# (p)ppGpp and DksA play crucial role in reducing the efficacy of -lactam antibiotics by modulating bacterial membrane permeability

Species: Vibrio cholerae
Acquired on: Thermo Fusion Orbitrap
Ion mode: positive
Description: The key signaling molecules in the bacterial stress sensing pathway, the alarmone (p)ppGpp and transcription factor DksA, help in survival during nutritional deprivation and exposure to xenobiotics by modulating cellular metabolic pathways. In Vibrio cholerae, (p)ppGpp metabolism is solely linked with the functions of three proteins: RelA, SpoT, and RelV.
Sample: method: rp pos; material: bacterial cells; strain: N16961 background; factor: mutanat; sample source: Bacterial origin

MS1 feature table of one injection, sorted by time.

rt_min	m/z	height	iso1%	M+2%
2.11	149.133	8.3e3	-	-
2.11	265.253	8.0e3	-	-
2.11	212.053	6.6e3	-	-
2.11	195.966	5.1e3	-	-
2.11	361.208	4.0e3	-	-
2.14	278.573	2.4e4	-	-
2.14	217.118	2.0e4	-	-
2.14	259.104	1.7e4	-	-
2.14	227.237	1.2e4	-	-
2.14	464.131	4.4e3	-	-
2.14	594.158	3.9e3	-	-
2.17	202.986	4.1e4	-	-
2.17	218.959	2.7e4	-	-
2.17	259.030	1.8e4	-	-
2.17	119.086	1.6e4	-	-
2.17	187.009	1.3e4	-	-
2.17	221.024	1.3e4	-	-
2.17	307.983	1.1e4	-	-
2.17	220.997	1.1e4	-	-
2.17	256.990	9.4e3	-	-
2.17	205.019	9.2e3	-	-
2.17	281.025	8.5e3	-	-
2.17	373.190	6.2e3	-	-
2.17	442.301	4.8e3	-	-
2.17	161.132	4.0e3	-	-
2.20	202.180	3.3e4	15	-
2.20	298.082	2.5e4	-	-
2.20	115.039	2.4e4	-	-
2.20	143.143	2.0e4	-	-
2.20	162.998	1.9e4	-	-
2.20	130.965	1.8e4	-	-
2.20	286.090	1.6e4	-	-
2.20	174.991	1.5e4	-	-
2.20	249.977	1.4e4	-	-
2.20	297.040	1.3e4	-	-
2.20	207.008	1.2e4	-	-
2.20	93.070	1.0e4	-	-
2.20	119.034	8.4e3	-	-
2.20	265.207	6.9e3	-	-
2.20	246.097	6.0e3	-	-
2.20	237.185	5.9e3	-	-
2.20	129.066	5.8e3	-	-
2.20	361.172	5.2e3	-	-
2.20	83.049	5.1e3	-	-
2.20	431.086	4.8e3	-	-
2.20	301.059	4.4e3	-	-
2.23	141.091	1.5e4	-	-
2.23	167.055	1.4e4	-	-
2.23	90.948	1.2e4	-	-
2.23	166.094	5.9e3	-	-
2.23	288.155	5.6e3	-	-
2.23	161.117	5.4e3	-	-
2.23	239.034	5.1e3	-	-
2.23	115.050	4.7e3	-	-
2.23	142.167	4.6e3	-	-
2.23	238.980	4.5e3	-	-
2.23	243.196	4.1e3	-	-
2.23	236.209	3.4e3	-	-
2.26	441.298	1.6e4	-	-
2.26	77.060	1.0e4	-	-
2.26	79.054	8.5e3	-	-
2.26	128.115	7.4e3	-	-
2.26	117.102	4.0e3	-	-
2.29	135.081	2.2e4	-	-
2.29	225.221	9.6e3	-	-
2.29	221.084	8.9e3	-	-
2.29	187.169	5.7e3	-	-
2.29	227.139	5.1e3	-	-
2.29	272.267	5.0e3	-	-
2.32	165.091	4.3e4	-	-
2.32	177.956	2.9e4	-	-
2.32	136.953	1.8e4	-	-
2.32	348.070	1.5e4	-	-
2.32	141.091	1.2e4	-	-
2.32	237.221	1.2e4	-	-
2.32	163.112	1.1e4	-	-
2.32	253.216	1.0e4	-	-
2.32	75.081	9.9e3	-	-
2.32	284.267	9.2e3	-	-
2.32	203.179	7.9e3	-	-
2.32	176.985	6.6e3	-	-
2.32	187.097	4.6e3	-	-
2.32	300.261	3.9e3	-	-
2.35	135.117	3.2e4	-	-
2.35	239.237	7.7e3	-	-
2.35	193.122	7.0e3	-	-
2.35	302.172	6.3e3	-	-
2.35	237.185	5.6e3	-	-
2.35	242.220	5.2e3	-	-
2.38	149.961	3.7e4	-	-
2.38	225.060	2.2e4	-	-
2.38	179.106	5.1e3	-	-
2.38	207.211	4.5e3	-	-
2.38	95.049	4.2e3	-	-
2.38	105.935	3.8e3	-	-
2.38	278.233	3.5e3	-	-
2.38	197.117	3.2e3	-	-
2.40	343.994	2.1e4	-	-
2.40	315.040	1.0e4	-	-
2.40	299.126	6.3e3	-	-
2.40	383.033	6.2e3	-	-
2.40	278.183	6.1e3	-	-
2.40	252.189	3.7e3	-	-
2.40	158.126	3.2e3	-	-
2.43	105.003	2.4e4	-	-
2.43	345.002	2.2e4	-	-
2.43	313.052	1.9e4	-	-
2.43	97.065	1.6e4	-	-
2.43	331.284	1.5e4	-	-
2.43	513.105	9.1e3	-	-
2.43	167.972	8.3e3	-	-
2.43	579.043	6.1e3	-	-
2.43	569.087	5.2e3	-	-
2.43	578.034	5.0e3	-	-
2.43	133.050	4.7e3	-	-
2.43	428.382	4.4e3	-	-
2.46	511.128	4.1e4	20	-
2.46	489.147	3.9e4	21	-
2.46	269.161	1.7e4	-	-
2.46	141.091	1.5e4	-	-
2.46	325.017	1.2e4	-	-
2.46	334.973	1.1e4	-	-
2.46	283.033	1.0e4	-	-
2.46	573.099	8.4e3	-	-
2.46	542.058	6.8e3	-	-
2.46	352.036	6.4e3	-	-
2.46	631.075	5.8e3	-	-
2.46	174.128	4.9e3	-	-
2.46	118.094	4.9e3	-	-
2.49	145.122	2.5e4	-	-
2.49	205.195	2.1e4	-	-
2.49	74.060	1.8e4	-	-
2.49	224.067	1.5e4	-	-
2.49	256.235	1.0e4	-	-
2.49	281.248	7.5e3	-	-
2.49	338.075	5.5e3	-	-
2.49	179.180	4.7e3	-	-
2.52	130.965	2.1e4	-	-
2.52	152.997	1.3e4	-	-
2.52	106.992	1.2e4	-	-
2.52	194.162	4.3e3	-	-
2.55	87.044	2.3e4	-	-
2.55	223.169	6.3e3	-	-
2.55	141.055	5.2e3	-	-
2.55	211.133	4.7e3	-	-
2.55	181.085	3.7e3	-	-
2.58	163.018	1.1e4	-	-
2.58	430.088	6.1e3	-	-
2.58	97.008	5.1e3	-	-
2.58	179.106	4.9e3	-	-
2.58	344.111	4.4e3	-	-
2.61	118.943	3.4e4	-	-
2.61	237.185	7.9e3	-	-
2.61	362.086	4.4e3	-	-
2.61	226.159	4.0e3	-	-
2.61	241.205	3.9e3	-	-
2.64	355.070	4.2e4	-	-
2.64	535.188	1.3e4	-	-
2.64	139.148	1.1e4	-	-
2.64	258.251	7.6e3	-	-
2.64	115.050	5.7e3	-	-
2.64	191.179	4.9e3	-	-
2.64	172.141	4.6e3	-	-
2.64	285.243	4.4e3	-	-
2.64	163.039	4.1e3	-	-
2.64	442.301	3.8e3	-	-
2.64	176.971	3.6e3	-	-
2.64	207.159	3.4e3	-	-
2.67	75.044	3.0e4	-	-
2.67	299.062	2.4e4	-	-
2.67	151.075	1.4e4	-	-
2.67	246.145	1.3e4	-	-
2.67	146.938	9.0e3	-	-
2.67	184.969	8.3e3	-	-
2.67	226.045	6.7e3	-	-
2.67	193.122	6.5e3	-	-
2.67	375.102	5.4e3	-	-
2.67	251.237	4.8e3	-	-
2.67	173.081	3.2e3	-	-
2.70	217.216	3.7e4	-	-
2.70	164.948	1.6e4	-	-
2.70	123.044	1.3e4	-	-
2.70	163.940	1.2e4	-	-
2.70	135.945	1.0e4	-	-
2.70	86.105	5.9e3	-	-
2.70	147.044	5.5e3	-	-
2.70	392.288	5.0e3	-	-
2.70	267.232	5.0e3	-	-
2.70	100.112	4.6e3	-	-
2.70	160.097	4.4e3	-	-
2.70	153.054	4.2e3	-	-
2.70	91.054	4.2e3	-	-
2.70	245.949	4.1e3	-	-
2.73	463.131	1.5e4	-	-
2.73	290.135	1.2e4	-	-
2.73	143.118	9.0e3	-	-
2.73	215.201	6.7e3	-	-
2.73	155.134	4.5e3	-	-
2.73	111.055	3.8e3	-	-
2.73	383.331	3.2e3	-	-
2.76	464.143	1.2e4	-	-
2.76	265.085	6.7e3	-	-
2.76	332.280	5.3e3	-	-
2.76	113.964	4.8e3	-	-
2.76	158.081	3.8e3	-	-
2.76	181.086	3.8e3	-	-
2.79	406.353	1.1e4	-	-
2.79	300.061	5.0e3	-	-
2.79	256.160	4.4e3	-	-
2.82	120.981	2.4e4	-	-
2.82	187.097	6.1e3	-	-
2.82	373.081	5.9e3	-	-
2.82	273.167	4.7e3	-	-
2.82	143.082	4.6e3	-	-
2.82	130.131	4.0e3	-	-
2.85	141.164	3.3e4	-	-
2.85	134.987	1.6e4	-	-
2.85	218.220	7.2e3	-	-
2.85	362.139	5.6e3	-	-
2.85	469.099	5.1e3	-	-
2.85	177.007	5.0e3	-	-
2.85	255.196	5.0e3	-	-
2.85	136.105	5.0e3	-	-
2.85	272.267	4.8e3	-	-
2.85	236.209	4.4e3	-	-
2.85	178.033	3.9e3	-	-
2.85	104.071	3.8e3	-	-
2.85	234.952	3.7e3	-	-
2.88	372.106	3.5e4	-	-
2.88	219.134	2.8e4	-	-
2.88	211.206	7.7e3	-	-
2.88	115.039	7.3e3	-	-
2.88	141.066	4.1e3	-	-
2.88	113.019	4.1e3	-	-
2.88	213.123	4.0e3	-	-
2.91	130.965	2.3e4	-	-
2.91	260.197	1.3e4	-	-
2.91	235.246	1.0e4	-	-
2.91	197.190	9.6e3	-	-
2.91	374.103	8.4e3	-	-
2.91	369.352	7.6e3	-	-
2.91	126.055	7.6e3	-	-
2.91	201.185	6.7e3	-	-
2.91	203.143	4.6e3	-	-
2.91	289.237	3.4e3	-	-
2.91	81.053	3.2e3	-	-
2.94	271.263	2.5e4	-	-
2.94	281.074	1.7e4	-	-
2.94	299.079	1.7e4	-	-
2.94	133.101	1.3e4	-	-
2.94	323.064	1.2e4	-	-
2.94	356.069	1.1e4	-	-
2.94	298.086	9.4e3	-	-
2.94	247.129	7.9e3	-	-
2.94	193.122	7.8e3	-	-
2.94	406.146	6.7e3	-	-
2.94	229.180	6.3e3	-	-
2.94	143.959	4.7e3	-	-
2.94	96.089	3.5e3	-	-
2.97	108.081	8.7e3	-	-
2.97	286.282	5.2e3	-	-
2.97	615.155	5.0e3	-	-
2.97	107.001	4.6e3	-	-
3.00	233.150	1.4e4	-	-
3.00	375.095	1.3e4	-	-
3.00	183.101	9.7e3	-	-
3.00	212.078	7.2e3	-	-
3.00	334.043	6.5e3	-	-
3.00	297.279	4.5e3	-	-
3.03	85.065	1.8e4	-	-
3.03	260.161	8.9e3	-	-
3.03	107.052	5.4e3	-	-
3.03	464.131	5.0e3	-	-
3.03	141.014	4.8e3	-	-
3.03	428.382	4.7e3	-	-
3.05	406.353	2.1e4	-	-
3.05	154.084	1.7e4	-	-
3.05	392.337	1.2e4	-	-
3.05	225.043	7.4e3	-	-
3.05	117.055	6.3e3	-	-
3.05	430.089	5.8e3	-	-
3.05	81.045	4.6e3	-	-
3.08	157.159	1.9e4	-	-
3.08	249.185	1.5e4	-	-
3.08	149.096	7.5e3	-	-
3.08	174.076	4.8e3	-	-
3.11	237.184	6.4e3	-	-
3.11	326.057	6.2e3	-	-
3.11	241.180	6.1e3	-	-
3.14	308.081	3.5e4	21	-
3.14	635.141	1.5e4	-	-
3.14	146.974	6.4e3	-	-
3.14	431.086	4.4e3	-	-
3.14	184.986	3.9e3	-	-
3.14	197.117	3.7e3	-	-
3.17	227.938	1.2e4	-	-
3.17	239.095	8.7e3	-	-
3.17	179.107	6.0e3	-	-
3.17	265.085	5.7e3	-	-
3.17	241.205	5.3e3	-	-
3.17	233.190	3.8e3	-	-
3.20	220.064	3.0e4	-	-
3.20	225.196	6.3e3	-	-
3.20	161.970	6.1e3	-	-
3.20	206.198	4.1e3	-	-
3.20	214.188	3.3e3	-	-
3.20	191.179	3.3e3	-	-
3.23	115.039	8.1e3	-	-
3.23	105.935	5.5e3	-	-
3.23	194.162	5.2e3	-	-
3.23	250.201	4.8e3	-	-
3.23	118.094	4.0e3	-	-
3.26	258.097	2.1e4	-	-
3.26	99.117	1.8e4	-	-
3.26	183.101	1.0e4	-	-
3.26	248.967	8.8e3	-	-
3.26	100.084	8.0e3	-	-
3.26	240.165	6.5e3	-	-
3.26	334.161	6.2e3	-	-
3.26	242.220	4.5e3	-	-
3.29	127.050	3.0e4	-	-
3.29	165.164	6.0e3	-	-
3.29	159.065	5.7e3	-	-
3.29	172.992	3.5e3	-	-
3.32	122.068	9.7e3	-	-
3.32	373.081	6.1e3	-	-
3.32	151.975	4.3e3	-	-
3.32	359.211	4.0e3	-	-
3.35	169.159	1.3e4	-	-
3.35	99.044	1.1e4	-	-
3.35	208.178	6.5e3	-	-
3.35	128.107	6.3e3	-	-
3.35	278.183	5.2e3	-	-
3.35	207.211	4.9e3	-	-
3.35	217.159	4.5e3	-	-
3.35	223.160	4.4e3	-	-
3.35	272.267	4.2e3	-	-
3.35	96.089	3.8e3	-	-
3.38	139.075	2.2e4	-	-
3.38	141.091	1.4e4	-	-
3.38	169.047	1.2e4	-	-
3.38	177.992	1.2e4	-	-
3.38	129.055	1.1e4	-	-
3.38	151.148	8.9e3	-	-
3.38	145.086	4.8e3	-	-
3.38	469.099	4.4e3	-	-
3.38	226.159	4.1e3	-	-
3.38	175.111	3.9e3	-	-
3.41	215.139	4.3e4	-	-
3.41	111.044	1.0e4	-	-
3.41	159.969	8.8e3	-	-
3.41	255.172	7.6e3	-	-
3.41	136.105	6.0e3	-	-
3.41	304.150	5.7e3	-	-
3.41	392.288	4.5e3	-	-
3.41	189.164	3.4e3	-	-
3.44	165.091	3.5e4	-	-
3.44	306.081	2.7e4	-	-
3.44	276.155	1.6e4	-	-
3.44	156.146	7.3e3	-	-
3.44	163.148	7.1e3	-	-
3.44	241.253	5.1e3	-	-
3.44	142.167	4.6e3	-	-
3.44	158.126	4.5e3	-	-
3.44	136.120	4.4e3	-	-
3.44	161.133	4.3e3	-	-
3.44	251.201	3.9e3	-	-
3.47	259.092	1.2e4	-	-
3.47	318.166	9.8e3	-	-
3.47	313.274	8.5e3	-	-
3.47	125.133	7.4e3	-	-
3.47	155.070	7.2e3	-	-
3.47	115.050	5.7e3	-	-
3.47	239.149	4.6e3	-	-
3.47	158.081	4.5e3	-	-
3.47	117.102	3.9e3	-	-
3.50	143.959	5.9e3	-	-
3.50	225.149	4.7e3	-	-
3.50	111.055	3.7e3	-	-
3.53	179.143	7.8e3	-	-
3.53	214.090	7.8e3	-	-
3.53	225.182	6.6e3	-	-
3.53	255.196	5.8e3	-	-
3.53	189.112	5.0e3	-	-
3.53	299.126	4.9e3	-	-
3.53	125.043	4.3e3	-	-
3.56	463.146	1.6e4	-	-
3.56	161.012	1.2e4	-	-
3.56	243.232	5.8e3	-	-
3.56	131.951	5.8e3	-	-
3.59	230.629	2.0e4	-	-
3.59	348.177	1.2e4	-	-
3.59	460.252	1.1e4	-	-
3.59	118.050	8.1e3	-	-
3.59	165.139	6.2e3	-	-
3.59	245.949	5.9e3	-	-
3.59	175.148	5.1e3	-	-
3.59	203.107	5.1e3	-	-
3.59	383.168	5.0e3	-	-
3.59	88.039	4.7e3	-	-
